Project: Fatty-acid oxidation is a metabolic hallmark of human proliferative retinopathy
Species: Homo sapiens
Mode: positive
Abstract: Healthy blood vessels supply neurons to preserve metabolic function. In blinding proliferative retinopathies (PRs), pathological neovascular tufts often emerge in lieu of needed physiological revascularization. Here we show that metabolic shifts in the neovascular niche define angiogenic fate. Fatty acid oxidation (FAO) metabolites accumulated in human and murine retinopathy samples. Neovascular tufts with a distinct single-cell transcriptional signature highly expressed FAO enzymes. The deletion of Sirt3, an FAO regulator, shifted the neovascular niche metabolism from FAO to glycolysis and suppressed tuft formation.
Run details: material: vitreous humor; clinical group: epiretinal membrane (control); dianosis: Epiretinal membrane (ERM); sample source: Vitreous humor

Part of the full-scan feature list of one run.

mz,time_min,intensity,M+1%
326.378,5.61,1.8e5,-
513.387,5.61,1.0e5,49
348.326,5.63,5.9e4,-
171.102,5.64,5.4e4,-
322.347,5.64,5.1e4,-
327.382,5.64,4.9e4,-
308.331,5.65,5.0e4,-
236.201,5.65,4.9e4,-
367.238,5.66,5.4e5,23
344.228,5.66,2.9e5,17
224.012,5.66,1.1e5,-
110.521,5.66,8.7e4,-
360.363,5.67,1.9e5,32
77.039,5.67,7.2e4,-
337.249,5.68,5.6e4,-
139.988,5.68,4.7e5,-
133.927,5.68,4.2e5,-
213.983,5.68,3.8e5,-
89.507,5.68,3.6e5,-
159.969,5.68,3.3e5,-
298.347,5.68,3.1e5,20
181.988,5.68,3.0e5,-
180.990,5.68,3.0e5,-
132.077,5.68,2.9e5,-
111.020,5.68,2.6e5,-
174.957,5.68,2.3e5,-
140.962,5.68,2.3e5,-
97.969,5.68,2.3e5,-
130.050,5.68,1.9e5,-
342.140,5.68,1.9e5,-
186.981,5.68,1.6e5,-
327.201,5.68,1.4e5,21
140.996,5.68,1.4e5,-
486.823,5.68,1.3e5,-
354.932,5.68,1.3e5,-
527.849,5.68,1.3e5,-
147.076,5.68,1.1e5,-
183.986,5.68,1.0e5,-
109.022,5.68,1.0e5,-
382.927,5.68,9.1e4,-
523.855,5.68,8.3e4,-
178.991,5.68,7.2e4,-
271.167,5.68,6.0e4,-
500.839,5.68,5.6e4,-
549.416,5.70,1.4e5,50
185.117,5.70,4.6e4,-
332.331,5.71,9.4e5,23
214.085,5.71,1.6e5,-
100.076,5.72,5.0e5,-
299.162,5.72,1.4e5,-
277.090,5.72,5.5e4,-
80.948,5.73,3.2e5,-
270.316,5.73,1.7e5,-
414.431,5.73,9.3e4,30
99.080,5.74,3.1e5,7
364.121,5.74,2.9e5,-
202.069,5.74,6.5e4,-
140.038,5.75,5.9e4,-
244.079,5.75,2.5e5,9
250.253,5.75,5.0e4,-
386.399,5.76,6.7e4,-
166.117,5.76,5.2e4,-
304.300,5.77,5.4e5,22
320.204,5.77,1.4e5,-
126.091,5.78,3.0e5,9
375.285,5.78,1.1e5,-
535.400,5.78,9.6e4,63
143.118,5.78,8.8e4,-
186.222,5.79,3.6e5,-
112.051,5.79,1.6e5,-
125.107,5.79,1.5e5,-
262.180,5.80,3.5e5,17
162.076,5.82,1.8e5,-
132.077,5.82,6.6e4,-
99.014,5.82,4.8e4,-
246.095,5.82,6.7e4,-
306.243,5.82,6.5e4,-
286.311,5.83,7.1e4,-
262.038,5.83,7.0e4,-
234.193,5.83,5.6e4,-
266.284,5.83,5.0e4,-
358.368,5.84,9.9e4,-
182.048,5.84,7.5e4,-
571.429,5.85,1.3e5,64
292.264,5.85,9.2e4,-
188.054,5.85,7.9e4,-
235.119,5.85,4.9e4,-
113.964,5.86,5.7e5,-
180.990,5.86,2.8e5,-
139.963,5.86,1.6e5,-
186.981,5.86,1.3e5,-
213.960,5.86,8.8e4,-
98.512,5.87,8.6e5,-
138.995,5.87,6.8e5,-
174.953,5.87,4.4e5,-
340.394,5.87,2.3e5,24
139.988,5.87,2.0e5,-
181.988,5.87,2.0e5,-
202.217,5.87,1.7e5,-
89.507,5.87,1.3e5,-
111.020,5.87,1.3e5,-
328.892,5.87,7.4e4,-
354.932,5.87,7.1e4,-
142.962,5.87,6.1e4,-
109.522,5.87,6.0e4,-
154.967,5.87,5.6e4,-
187.225,5.87,4.7e4,-
308.858,5.87,4.6e4,-
159.969,5.88,4.3e5,-
140.962,5.88,1.2e5,-
256.264,5.88,1.1e5,-
217.068,5.88,5.0e4,-
131.930,5.89,4.9e5,-
154.990,5.89,4.0e5,-
122.096,5.89,2.5e5,9
97.969,5.89,1.9e5,-
140.996,5.89,1.1e5,-
195.994,5.89,5.7e4,-
346.332,5.89,5.6e4,-
214.085,5.89,1.3e5,-
182.081,5.89,8.1e4,-
259.202,5.89,6.6e4,-
77.039,5.89,5.7e4,-
252.269,5.89,4.9e4,-
258.279,5.90,2.1e5,17
242.284,5.90,1.1e5,-
170.092,5.90,8.7e4,-
403.171,5.90,5.8e4,-
233.190,5.91,2.9e5,-
214.095,5.91,1.6e5,-
214.085,5.91,1.3e5,-
372.244,5.91,1.0e5,-
358.228,5.91,8.1e4,-
124.087,5.92,9.1e5,-
112.051,5.92,7.1e5,4
312.363,5.92,4.0e5,22
430.389,5.92,1.8e5,29
272.258,5.92,1.8e5,17
200.237,5.92,1.6e5,16
249.915,5.92,4.8e4,-
139.988,5.93,9.0e5,-
213.983,5.93,8.5e5,-
186.981,5.93,8.2e5,-
97.969,5.93,7.7e5,-
139.963,5.93,7.0e5,-
143.959,5.93,6.7e5,-
181.988,5.93,6.0e5,-
140.996,5.93,5.7e5,-
174.956,5.93,5.7e5,-
109.022,5.93,4.9e5,-
140.962,5.93,4.3e5,-
133.927,5.93,4.2e5,-
224.012,5.93,3.9e5,-
170.961,5.93,3.2e5,-
183.986,5.93,2.9e5,-
142.959,5.93,2.7e5,-
215.980,5.93,2.7e5,-
264.232,5.93,1.4e5,20
226.012,5.93,1.4e5,-
557.414,5.93,1.2e5,69
244.264,5.93,7.6e4,-
382.927,5.93,5.7e4,-
428.374,5.93,5.6e4,-
85.028,5.93,4.7e4,-
245.186,5.94,3.1e5,17
318.300,5.94,1.5e5,-
423.064,5.94,6.7e4,-
436.342,5.94,5.7e4,-
127.039,5.94,4.9e4,-
266.075,5.95,2.6e5,-
89.035,5.95,1.9e5,-
244.093,5.95,1.9e5,-
298.347,5.95,7.4e4,-
149.023,5.96,7.3e5,-
77.038,5.96,5.5e4,-
229.236,5.96,5.0e4,-
340.260,5.96,3.1e5,24
364.121,5.96,1.1e5,-
212.118,5.96,1.1e5,-
145.050,5.96,5.6e4,-
528.260,5.96,5.4e4,-
284.331,5.97,2.4e5,24
402.358,5.97,1.8e5,22
486.823,5.97,5.5e4,-
230.248,5.98,6.7e5,14
388.254,5.98,2.0e5,21
158.190,5.98,4.6e4,-
231.170,5.99,8.8e5,12
224.012,5.99,2.3e5,-
593.442,5.99,1.6e5,74
110.522,5.99,1.5e5,-
322.192,5.99,5.7e4,-
185.989,5.99,4.7e4,-
372.347,5.99,4.6e4,-
230.140,6.00,6.4e5,13
277.090,6.00,1.9e5,13
288.290,6.00,1.5e5,18
185.103,6.00,1.1e5,-
383.197,6.00,8.7e4,-
77.039,6.00,6.2e4,-
